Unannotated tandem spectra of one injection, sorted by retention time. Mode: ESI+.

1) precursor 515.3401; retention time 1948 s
{497.3170, 34}
{459.2650, 999}
{441.2549, 317}
{403.2028, 214}
{385.1923, 37}
{347.1398, 38}

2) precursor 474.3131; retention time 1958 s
{474.3185, 51}
{456.4211, 14}
{418.2528, 380}
{417.2172, 28}
{362.1877, 999}
{361.1561, 28}
{331.1912, 16}
{325.3097, 780}
{306.1249, 102}
{195.1377, 622}
{167.1426, 14}
{151.1480, 36}
{149.1323, 17}
{149.0596, 13}
{139.0753, 23}
{125.0963, 10}
{123.1169, 14}
{123.0805, 14}
{109.1010, 27}
{95.0857, 14}

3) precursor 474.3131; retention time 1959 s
{457.9911, 29}
{457.3182, 999}
{419.2515, 12}
{418.2723, 896}
{417.4217, 52}
{362.2149, 60}
{331.2308, 18}
{325.3297, 242}

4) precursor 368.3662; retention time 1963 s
{351.3477, 24}
{350.3783, 250}
{341.2935, 24}
{340.4152, 999}
{327.1223, 18}
{323.3518, 41}
{319.3828, 12}
{310.3813, 10}
{308.3461, 40}
{295.3372, 69}
{284.3539, 23}

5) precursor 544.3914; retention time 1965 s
{535.2693, 84}
{527.3205, 445}
{526.4606, 999}
{525.6059, 237}
{509.4958, 193}
{508.4287, 154}
{502.4154, 67}
{497.4889, 100}
{488.4945, 224}
{485.4020, 95}
{484.5102, 67}
{483.7343, 83}
{471.5056, 89}
{468.3860, 91}
{459.3540, 80}
{457.4655, 684}
{456.7276, 76}
{450.4320, 91}
{415.4368, 65}
{383.4695, 71}
{355.3320, 227}
{227.1976, 68}

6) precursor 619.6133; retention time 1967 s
{602.4805, 139}
{601.6456, 486}
{587.5190, 29}
{583.5465, 46}
{575.7421, 43}
{574.7181, 33}
{573.6440, 32}
{561.4404, 102}
{560.4551, 36}
{559.6182, 160}
{557.5400, 32}
{535.3375, 55}
{531.4245, 61}
{525.4278, 27}
{507.4323, 37}
{499.3238, 44}
{487.3455, 42}
{475.4290, 30}
{461.5370, 27}
{323.2926, 32}
{310.3147, 999}
{184.0802, 146}

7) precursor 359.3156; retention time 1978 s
{342.2820, 27}
{341.3666, 999}

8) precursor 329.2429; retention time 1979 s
{312.2929, 152}
{311.3513, 999}
{301.2691, 166}
{299.2882, 419}
{293.1096, 71}
{285.3380, 56}
{283.2838, 128}
{273.2507, 189}
{269.2189, 193}
{268.2756, 142}
{255.1899, 134}
{252.9780, 811}
{250.9960, 414}
{245.2814, 90}
{203.1405, 182}
{197.0577, 83}
{189.1679, 65}
{183.0988, 63}
{177.1074, 52}
{175.0791, 78}
{137.0608, 61}
{135.0887, 109}

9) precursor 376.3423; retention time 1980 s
{358.3114, 999}
{343.8945, 516}
{307.3105, 508}
{302.1884, 460}
{279.1464, 510}
{184.9069, 417}
{167.8190, 505}
{164.9165, 462}
{134.8481, 431}
{109.1010, 603}
{109.0216, 508}
{99.9585, 445}

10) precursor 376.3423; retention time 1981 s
{376.3372, 999}
{360.3064, 21}
{359.3049, 481}
{358.3365, 246}
{348.3198, 13}
{344.3350, 25}
{341.2936, 33}
{333.3230, 15}
{331.2725, 13}
{330.2931, 15}
{323.2089, 13}
{320.3007, 41}
{319.3837, 17}
{318.2207, 29}
{314.3243, 29}
{313.1837, 30}
{303.2358, 12}
{298.3364, 13}
{297.1877, 18}
{292.3582, 27}
{250.3174, 38}
{133.0846, 16}

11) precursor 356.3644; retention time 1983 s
{338.3412, 999}
{325.3280, 21}
{324.3253, 63}
{310.3462, 268}
{310.3102, 62}
{309.3157, 26}
{296.3305, 120}
{295.2992, 538}
{286.0089, 119}
{285.0094, 51}
{282.3147, 60}
{268.3014, 20}
{123.1168, 19}
{111.1168, 23}
{109.1010, 28}
{100.0757, 78}
{97.1012, 38}
{95.0854, 35}
{90.0546, 23}

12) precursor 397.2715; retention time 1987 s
{380.4651, 132}
{379.3779, 999}
{378.4375, 753}
{369.4082, 395}
{368.4248, 634}
{361.4352, 125}
{360.4338, 383}
{352.3940, 184}
{351.4194, 123}
{341.2809, 521}
{340.3742, 213}
{339.3514, 116}
{338.3182, 175}
{336.4019, 165}
{323.3115, 342}
{194.2022, 149}
{193.2382, 159}
{165.1771, 139}
{152.1389, 160}
{151.1720, 202}
{141.0650, 144}
{123.1175, 153}

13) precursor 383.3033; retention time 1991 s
{383.3018, 999}
{364.9117, 9}
{355.3761, 151}
{354.3720, 157}
{343.7153, 9}
{341.3604, 48}
{340.3574, 35}
{331.2396, 8}
{327.0754, 14}
{323.2104, 9}
{310.8165, 10}
{299.3115, 14}
{298.3069, 10}
{260.7408, 7}
{204.9629, 7}
{127.1114, 24}
{109.1009, 27}
{106.8856, 13}
{106.0466, 8}
{97.8983, 8}
{95.0855, 17}
{93.0450, 7}

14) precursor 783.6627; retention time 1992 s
{724.4937, 53}
{716.7716, 14}
{600.5031, 152}
{599.4973, 27}
{578.5190, 69}
{577.5132, 13}
{576.5023, 13}
{468.2653, 11}
{301.8714, 10}
{207.9968, 37}
{185.0764, 121}
{184.0729, 999}
{178.9706, 15}
{146.9814, 256}
{124.9995, 18}

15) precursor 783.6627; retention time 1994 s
{783.6545, 367}
{766.4414, 58}
{765.5398, 280}
{751.6700, 55}
{748.7858, 39}
{747.7186, 64}
{726.5889, 48}
{725.6337, 147}
{724.6189, 999}
{723.6039, 211}
{709.6885, 40}
{686.6661, 113}
{655.4087, 47}
{627.6729, 30}
{605.4549, 51}
{600.6589, 166}
{599.6052, 41}
{577.6241, 40}
{499.3236, 51}
{425.2556, 35}
{185.1008, 29}
{184.0976, 95}

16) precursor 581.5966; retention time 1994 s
{525.1800, 255}
{469.1132, 38}
{435.2600, 23}
{413.9982, 23}
{393.0859, 130}
{354.2086, 24}
{337.0228, 61}
{298.3099, 999}
{284.2943, 180}
{283.2631, 188}
{255.2300, 26}
{255.1198, 22}
{227.2002, 116}
{199.1687, 31}
{195.0974, 30}
{171.1373, 176}
{137.0566, 23}
{133.0856, 25}
{123.1171, 23}
{123.0415, 50}
{109.1011, 29}
{95.0856, 42}

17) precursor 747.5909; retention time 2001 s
{729.6409, 129}
{649.7397, 108}
{629.6882, 120}
{481.5010, 245}
{463.4307, 133}
{408.3884, 122}
{407.3981, 999}
{406.3952, 121}
{184.1200, 102}

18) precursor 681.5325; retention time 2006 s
{664.5746, 21}
{663.5858, 121}
{651.7185, 16}
{625.5698, 14}
{621.6263, 11}
{415.2917, 27}
{398.2061, 24}
{397.2336, 546}
{379.2448, 38}
{367.3262, 14}
{341.2573, 15}
{324.1542, 34}
{323.2092, 999}

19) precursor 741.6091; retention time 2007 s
{741.6111, 966}
{724.6270, 299}
{723.5573, 527}
{709.8177, 99}
{707.7256, 100}
{706.7733, 999}
{705.6610, 120}
{703.7213, 454}
{696.6874, 133}
{685.5819, 171}
{683.7073, 111}
{682.7268, 475}
{681.7118, 338}
{667.5435, 126}
{643.7267, 230}
{611.4999, 153}
{607.5355, 81}
{459.3697, 330}
{457.2913, 379}
{440.4502, 133}
{401.4078, 82}
{184.0650, 82}

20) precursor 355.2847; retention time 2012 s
{337.3312, 32}
{336.3274, 48}
{327.1925, 29}
{326.3392, 29}
{324.3258, 87}
{313.3297, 92}
{312.3254, 108}
{299.1635, 999}
{296.3297, 121}
{295.2987, 44}
{285.0090, 378}
{267.1206, 28}
{266.9989, 51}
{233.1530, 638}
{177.0902, 65}
{149.0593, 90}
{109.1009, 60}
{97.1012, 36}
{95.0854, 69}

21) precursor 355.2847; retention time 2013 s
{338.4166, 92}
{337.2930, 485}
{336.3692, 85}
{327.3450, 49}
{324.4036, 65}
{319.3321, 37}
{309.3282, 45}
{299.1777, 583}
{297.3134, 30}
{296.3506, 92}
{295.2498, 109}
{283.3365, 27}
{281.1826, 38}
{267.0729, 126}
{243.7494, 79}
{243.0732, 999}
{239.2502, 48}
{233.1580, 215}
{229.2117, 34}
{201.1362, 38}
{131.0661, 295}
{113.1145, 130}

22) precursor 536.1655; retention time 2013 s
{503.1053, 29}
{415.0357, 452}
{359.0277, 150}
{355.0685, 25}
{344.9755, 200}
{341.0171, 78}
{326.9648, 44}
{299.0612, 999}
{297.0822, 11}
{283.0300, 12}
{281.0506, 595}
{239.0942, 65}
{225.0424, 41}
{223.0630, 96}
{221.0837, 110}
{167.0551, 155}
{149.0445, 499}
{147.0651, 23}

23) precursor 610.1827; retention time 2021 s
{489.0546, 23}
{418.9946, 71}
{415.0357, 101}
{400.9839, 107}
{373.0791, 18}
{359.0282, 11}
{355.0690, 999}
{344.9756, 47}
{326.9651, 13}
{324.2283, 12}
{311.2948, 14}
{299.0612, 215}
{285.0091, 275}
{281.0505, 129}
{266.9983, 34}
{239.0942, 167}
{225.0423, 29}
{221.0837, 253}
{167.0552, 49}
{149.0445, 163}
{147.0652, 10}

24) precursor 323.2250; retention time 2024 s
{305.2810, 999}
{287.2771, 173}
{281.2559, 69}
{277.2385, 91}
{267.2870, 91}
{265.2566, 97}
{263.1495, 95}
{249.2949, 63}
{247.3100, 45}
{239.1976, 54}
{235.1454, 49}
{221.1967, 47}
{211.2536, 45}
{207.1923, 54}
{197.1070, 46}
{193.1949, 85}
{179.1915, 72}
{165.1455, 57}
{155.1351, 79}
{151.1721, 70}
{139.1404, 42}
{123.1131, 97}

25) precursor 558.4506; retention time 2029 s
{541.4388, 999}
{540.4515, 862}
{535.4823, 54}
{523.4759, 144}
{522.3809, 73}
{515.4440, 147}
{514.6655, 63}
{513.4352, 57}
{502.4010, 81}
{500.3551, 109}
{499.4703, 117}
{498.5231, 161}
{497.4067, 143}
{489.4613, 53}
{474.3392, 58}
{473.1440, 120}
{470.3414, 58}
{459.2905, 74}
{444.4164, 65}
{426.3330, 74}
{423.0715, 60}
{311.3064, 64}

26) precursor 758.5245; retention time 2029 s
{503.1064, 28}
{475.0018, 14}
{429.0879, 70}
{415.0359, 136}
{359.0281, 151}
{355.0693, 117}
{344.9756, 27}
{341.0172, 70}
{299.0613, 231}
{285.0094, 20}
{283.2628, 27}
{281.0506, 141}
{270.3149, 56}
{255.2313, 219}
{239.0941, 51}
{227.2000, 190}
{225.0424, 50}
{221.0840, 77}
{184.0730, 999}
{167.0553, 29}
{149.0446, 112}
{133.0857, 58}

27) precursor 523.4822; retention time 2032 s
{523.4744, 821}
{507.0964, 151}
{506.4324, 356}
{505.3773, 999}
{504.0102, 29}
{491.5474, 49}
{488.4935, 35}
{487.4989, 87}
{479.4589, 30}
{478.4402, 68}
{465.3657, 175}
{463.3002, 164}
{461.5133, 34}
{460.3858, 40}
{449.3677, 90}
{423.4771, 34}
{401.2776, 58}
{373.1702, 33}
{365.4150, 30}
{351.3117, 28}
{295.2817, 40}
{201.1261, 34}

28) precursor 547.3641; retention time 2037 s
{489.4225, 728}
{488.2715, 473}
{487.4058, 706}
{413.0229, 392}
{305.8816, 328}
{300.2063, 410}
{255.1193, 465}
{233.1500, 830}
{221.1507, 617}
{182.1960, 406}
{181.0829, 465}
{151.0732, 580}
{146.9972, 332}
{137.1340, 337}
{136.9383, 399}
{133.0856, 999}
{125.8511, 394}
{123.1167, 592}
{123.0801, 539}
{121.1015, 558}
{109.1009, 627}
{95.0856, 698}

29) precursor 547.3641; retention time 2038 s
{530.4748, 597}
{529.5744, 999}
{528.6488, 102}
{515.6666, 307}
{515.0236, 123}
{513.6749, 50}
{511.5092, 79}
{502.4924, 39}
{501.5983, 53}
{491.4861, 99}
{489.4706, 215}
{488.7186, 59}
{487.4709, 240}
{486.4722, 38}
{473.5345, 49}
{471.5159, 52}
{459.0686, 47}
{445.5417, 38}
{419.2588, 65}
{403.2462, 42}
{391.3817, 39}
{205.1718, 39}

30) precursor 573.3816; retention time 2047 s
{564.3060, 116}
{557.4370, 63}
{556.4088, 215}
{555.3608, 999}
{537.2872, 139}
{529.2676, 95}
{526.7888, 81}
{517.4860, 102}
{515.5338, 226}
{513.5056, 161}
{499.2951, 93}
{497.4772, 123}
{488.5004, 93}
{485.4100, 101}
{471.4691, 81}
{461.4308, 97}
{441.4593, 117}
{440.5248, 134}
{383.3727, 80}
{367.3130, 64}
{286.3441, 298}
{283.3139, 62}

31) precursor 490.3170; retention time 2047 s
{490.3154, 122}
{473.3541, 14}
{434.2531, 522}
{433.2493, 84}
{378.1903, 999}
{377.1877, 404}
{347.1261, 14}
{322.1281, 77}
{321.1245, 72}
{287.1631, 16}
{253.1707, 41}
{252.1671, 66}
{251.1630, 36}
{235.1609, 24}
{234.1565, 45}
{233.1531, 40}
{206.1624, 25}
{205.1582, 26}
{163.1477, 14}
{135.0804, 12}
{107.9677, 14}
{106.8869, 11}

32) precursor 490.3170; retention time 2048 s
{473.4070, 465}
{472.5354, 58}
{471.5070, 17}
{435.0844, 19}
{434.2946, 999}
{433.3701, 223}
{378.2248, 71}
{377.2412, 30}

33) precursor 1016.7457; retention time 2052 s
{999.6422, 210}
{959.7107, 11}
{773.7002, 20}
{403.3119, 19}
{359.2084, 77}
{315.2564, 13}
{271.2531, 79}
{255.2950, 19}
{227.9865, 30}
{227.1575, 999}

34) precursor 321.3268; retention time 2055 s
{304.2736, 73}
{303.2845, 960}
{277.3277, 40}
{275.3390, 57}
{266.1564, 70}
{265.0838, 999}
{261.2346, 59}
{233.1941, 64}
{209.1267, 49}
{207.2470, 61}
{195.2434, 87}
{191.2115, 80}
{177.1524, 42}
{165.1485, 50}
{163.1769, 66}
{135.1163, 44}
{125.1514, 47}
{109.0606, 75}

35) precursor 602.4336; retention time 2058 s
{593.2238, 173}
{585.4832, 999}
{584.5707, 863}
{583.4926, 177}
{566.2216, 107}
{558.0251, 114}
{546.4613, 137}
{544.3508, 253}
{543.3740, 81}
{542.3336, 63}
{539.3547, 127}
{515.4973, 770}
{514.3406, 77}
{490.5014, 74}
{482.3911, 75}
{459.3772, 125}
{458.4069, 63}
{455.3178, 64}
{446.1300, 76}
{441.2184, 67}
{416.4517, 95}
{270.2742, 211}

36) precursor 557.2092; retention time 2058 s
{536.2735, 31}
{534.8597, 31}
{440.6690, 34}
{367.9962, 29}
{340.0039, 728}
{271.7060, 35}
{261.2206, 31}
{255.1242, 37}
{246.2725, 30}
{235.1277, 33}
{229.2448, 31}
{183.1738, 999}
{181.0836, 35}
{177.1109, 31}
{165.1637, 130}
{135.0809, 46}
{133.0855, 67}
{123.1166, 181}
{118.1064, 33}
{109.1010, 618}
{97.1012, 54}
{95.0854, 562}

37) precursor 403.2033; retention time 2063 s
{386.3527, 24}
{385.3581, 121}
{384.4377, 21}
{367.4304, 12}
{348.1352, 19}
{347.1949, 999}
{329.2198, 63}
{291.1218, 29}
{287.0310, 11}
{286.3367, 70}
{118.1531, 14}

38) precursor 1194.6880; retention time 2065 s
{1177.0233, 999}
{1152.5153, 331}
{1136.1356, 230}
{1109.8877, 410}
{1108.8511, 368}
{1107.8641, 515}
{1099.1132, 306}
{1059.2169, 502}
{1044.7216, 897}
{971.2440, 463}
{954.8646, 271}
{930.2306, 404}
{902.9086, 224}
{887.7963, 501}
{882.8434, 186}
{881.8911, 271}
{836.7067, 198}
{756.5918, 203}
{679.5936, 367}
{670.7355, 228}
{479.2753, 332}
{369.9910, 180}

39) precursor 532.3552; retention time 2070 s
{528.0634, 51}
{524.1533, 56}
{516.2578, 61}
{515.4357, 920}
{514.3927, 999}
{500.5273, 63}
{497.4317, 182}
{496.3807, 75}
{489.4681, 83}
{486.4329, 52}
{476.3775, 939}
{475.1581, 296}
{473.4734, 145}
{472.3868, 273}
{471.4195, 110}
{470.4582, 68}
{420.3508, 143}
{416.2962, 63}
{383.2013, 55}
{309.2970, 70}
{270.2924, 57}
{221.1037, 51}

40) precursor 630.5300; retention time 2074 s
{615.6756, 20}
{612.6177, 23}
{558.6436, 20}
{519.4927, 180}
{518.5120, 999}
{502.5438, 14}
{501.5878, 13}
{476.4918, 127}
{475.4818, 67}
{364.4042, 13}
{363.4165, 28}

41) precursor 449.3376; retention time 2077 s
{433.2375, 52}
{432.3661, 82}
{431.4200, 999}
{421.5067, 32}
{413.4578, 89}
{407.4094, 38}
{405.1721, 38}
{403.4000, 24}
{393.3980, 30}
{391.4695, 108}
{389.4257, 167}
{376.4091, 27}
{375.4114, 51}
{363.7316, 30}
{361.3941, 38}
{349.3615, 36}
{337.3382, 30}
{335.3518, 24}
{293.3515, 26}
{277.3482, 23}
{165.1226, 23}
{123.1105, 34}

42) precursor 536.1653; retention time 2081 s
{424.3020, 21}
{415.0357, 339}
{359.0280, 157}
{355.0698, 26}
{344.9755, 263}
{341.0174, 84}
{326.9651, 64}
{299.0613, 999}
{283.0288, 13}
{281.0507, 587}
{240.0990, 60}
{239.0943, 63}
{225.0424, 50}
{223.0630, 99}
{221.0837, 102}
{184.0729, 64}
{181.0256, 38}
{167.0551, 161}
{149.0446, 578}
{147.0653, 28}
{124.9995, 17}
{104.1069, 165}

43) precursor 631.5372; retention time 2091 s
{615.5245, 28}
{614.4968, 45}
{576.4984, 16}
{572.3533, 11}
{521.4909, 29}
{520.4718, 999}
{519.4614, 310}
{518.6014, 15}
{503.5164, 49}
{502.6042, 11}
{478.5064, 16}
{477.4578, 176}
{476.4846, 84}
{390.3643, 17}
{365.3640, 24}
{364.3470, 28}

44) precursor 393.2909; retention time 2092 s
{376.3570, 129}
{375.4015, 999}
{374.4105, 75}
{357.3740, 121}
{351.2755, 83}
{333.2033, 91}
{281.1909, 935}
{280.2065, 729}
{279.2480, 209}
{263.1599, 241}
{262.1541, 174}
{261.2292, 80}
{169.1360, 84}
{168.0774, 130}
{167.0255, 158}
{151.0149, 473}
{150.0155, 544}
{149.0095, 721}
{114.1057, 211}
{113.0727, 314}
{109.1479, 74}
{71.0740, 88}

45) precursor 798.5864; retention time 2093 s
{765.2612, 51}
{743.0609, 45}
{613.5231, 66}
{591.5319, 217}
{438.8461, 53}
{388.7390, 44}
{262.1077, 45}
{216.0168, 53}
{207.9976, 960}
{184.0729, 999}
{120.9661, 141}
{106.8869, 62}

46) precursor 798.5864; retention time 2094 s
{781.7269, 314}
{780.7595, 549}
{762.9781, 143}
{740.6433, 178}
{739.6173, 999}
{738.6885, 202}
{734.5717, 92}
{724.4857, 140}
{713.7137, 135}
{712.6714, 96}
{711.5076, 291}
{700.7714, 280}
{694.4397, 124}
{686.5746, 116}
{657.6510, 195}
{639.6727, 99}
{613.7810, 356}
{591.6895, 514}
{529.4432, 107}
{514.4777, 143}
{208.0846, 296}
{184.1182, 251}

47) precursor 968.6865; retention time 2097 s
{951.6737, 200}
{769.7222, 13}
{725.5591, 19}
{612.2195, 12}
{595.3424, 10}
{594.3237, 107}
{575.5114, 12}
{531.5240, 34}
{487.3838, 35}
{359.3528, 34}
{340.0842, 15}
{271.3002, 15}
{227.2127, 999}

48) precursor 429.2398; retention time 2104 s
{412.3804, 53}
{411.4173, 334}
{397.4167, 27}
{394.3820, 31}
{393.3926, 31}
{373.3404, 76}
{371.2619, 25}
{369.3947, 43}
{359.2197, 54}
{345.3386, 32}
{341.9462, 31}
{341.0687, 999}
{331.3089, 34}
{318.9753, 790}
{317.2423, 50}
{309.2849, 25}
{303.2914, 31}
{298.3652, 25}
{271.3404, 29}
{270.2229, 28}
{233.2650, 26}
{209.0423, 85}

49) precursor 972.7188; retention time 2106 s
{955.7806, 145}
{954.7639, 38}
{729.6309, 19}
{447.4206, 11}
{403.2949, 22}
{359.2827, 89}
{315.3195, 26}
{271.2003, 69}
{255.2980, 26}
{229.2138, 11}
{228.1115, 36}
{227.1674, 999}

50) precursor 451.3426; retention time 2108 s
{434.3731, 72}
{433.4131, 999}
{421.3780, 23}
{419.4964, 44}
{415.4493, 132}
{409.3773, 42}
{395.2946, 55}
{393.2488, 80}
{392.3439, 167}
{391.4154, 175}
{378.3062, 25}
{377.4166, 57}
{369.4409, 27}
{359.3166, 25}
{335.3777, 32}
{329.3450, 37}
{323.3365, 21}
{241.2112, 23}
{193.1943, 29}
{191.1652, 22}
{165.1256, 21}
{151.1534, 68}

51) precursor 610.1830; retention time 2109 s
{593.2833, 22}
{489.0538, 23}
{418.9949, 75}
{415.0357, 98}
{400.9840, 101}
{373.0804, 19}
{371.0997, 12}
{359.0282, 13}
{355.0692, 999}
{344.9755, 46}
{339.0388, 10}
{326.9648, 14}
{299.0612, 216}
{285.0092, 280}
{281.0506, 124}
{266.9984, 36}
{239.0943, 152}
{225.0423, 25}
{221.0838, 241}
{167.0551, 48}
{149.0446, 163}

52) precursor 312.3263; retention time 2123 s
{312.3613, 288}
{312.3258, 999}
{312.2831, 16}
{312.2529, 13}
{312.2198, 8}
{312.1866, 5}
{311.3156, 123}

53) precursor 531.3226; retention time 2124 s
{516.3989, 18}
{513.4232, 108}
{512.4194, 241}
{475.2577, 30}
{457.3607, 40}
{456.3573, 125}
{448.3634, 18}
{447.3553, 47}
{446.3734, 55}
{419.1971, 280}
{363.1675, 217}
{307.1088, 105}
{307.0725, 40}
{293.2049, 168}
{292.2015, 999}
{274.1911, 18}
{251.0450, 12}
{218.1281, 27}
{213.0307, 37}
{210.1317, 13}
{209.1278, 143}
{208.1435, 27}

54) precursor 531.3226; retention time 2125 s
{513.5022, 31}
{512.5601, 16}
{475.3365, 999}
{419.2535, 83}

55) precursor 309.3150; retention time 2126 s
{291.2794, 999}
{281.2767, 64}
{273.2841, 127}
{267.1845, 37}
{263.3294, 86}
{255.2874, 42}
{253.3113, 193}
{251.2779, 47}
{249.0360, 42}
{235.2533, 100}
{179.2105, 52}
{167.1933, 36}
{165.1202, 168}
{151.1699, 204}
{137.1378, 80}
{125.1564, 162}
{123.0867, 173}
{111.0498, 181}
{99.1068, 57}
{97.1355, 137}
{95.1226, 207}
{85.0963, 86}

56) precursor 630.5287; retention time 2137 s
{615.7341, 19}
{558.5985, 19}
{519.4242, 25}
{518.4973, 999}
{501.5036, 16}
{476.5096, 105}
{475.4646, 79}
{363.3323, 24}

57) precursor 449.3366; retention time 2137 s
{433.2683, 73}
{432.4789, 114}
{431.4663, 999}
{393.3255, 65}
{392.3228, 31}
{391.3575, 134}
{389.3703, 298}
{388.7285, 23}
{376.3671, 42}
{375.4486, 76}
{361.3804, 41}
{349.4131, 72}
{347.3884, 28}
{335.3933, 30}
{323.2924, 25}
{307.3279, 46}
{305.3278, 28}
{295.2684, 30}
{277.3159, 33}
{265.2385, 25}
{229.1968, 31}
{123.1125, 113}

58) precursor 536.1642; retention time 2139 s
{415.0358, 195}
{359.0278, 134}
{355.0695, 31}
{344.9755, 305}
{341.0172, 67}
{326.9652, 64}
{299.0612, 999}
{283.0298, 19}
{281.0507, 591}
{240.0990, 41}
{239.0944, 59}
{225.0423, 72}
{223.0630, 88}
{221.0838, 97}
{184.0730, 69}
{181.0254, 40}
{167.0551, 179}
{149.0446, 611}
{147.0655, 36}
{124.9995, 27}
{104.1069, 112}

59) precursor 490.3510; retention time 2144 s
{474.3527, 19}
{473.3973, 999}
{472.3630, 299}
{455.3562, 174}
{454.4436, 14}
{445.5265, 16}
{439.3537, 15}
{434.3361, 83}
{433.1435, 50}
{430.4228, 18}
{427.3583, 12}
{416.3691, 13}
{406.3145, 53}
{405.2483, 13}
{399.1814, 15}
{347.3070, 13}
{329.2714, 64}
{324.3123, 83}
{274.0086, 14}
{273.1143, 208}
{252.2270, 13}
{151.1252, 38}

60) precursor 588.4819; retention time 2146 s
{580.2202, 113}
{579.5389, 164}
{571.4874, 604}
{570.5025, 999}
{556.6161, 85}
{553.3735, 198}
{552.4388, 104}
{544.5282, 104}
{532.5543, 72}
{531.7078, 65}
{530.6135, 558}
{529.4580, 133}
{528.6744, 96}
{525.3414, 122}
{511.7353, 72}
{503.2821, 91}
{501.6127, 91}
{476.8935, 111}
{438.4671, 100}
{426.3132, 92}
{413.2433, 91}
{291.0925, 117}

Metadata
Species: Homo sapiens
Instrument: LTQ Orbitrap Velos
Method: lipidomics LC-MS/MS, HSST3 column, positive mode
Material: primary lung fibroblasts
Treatment: mock infection (control)
Time: 24 h
Project: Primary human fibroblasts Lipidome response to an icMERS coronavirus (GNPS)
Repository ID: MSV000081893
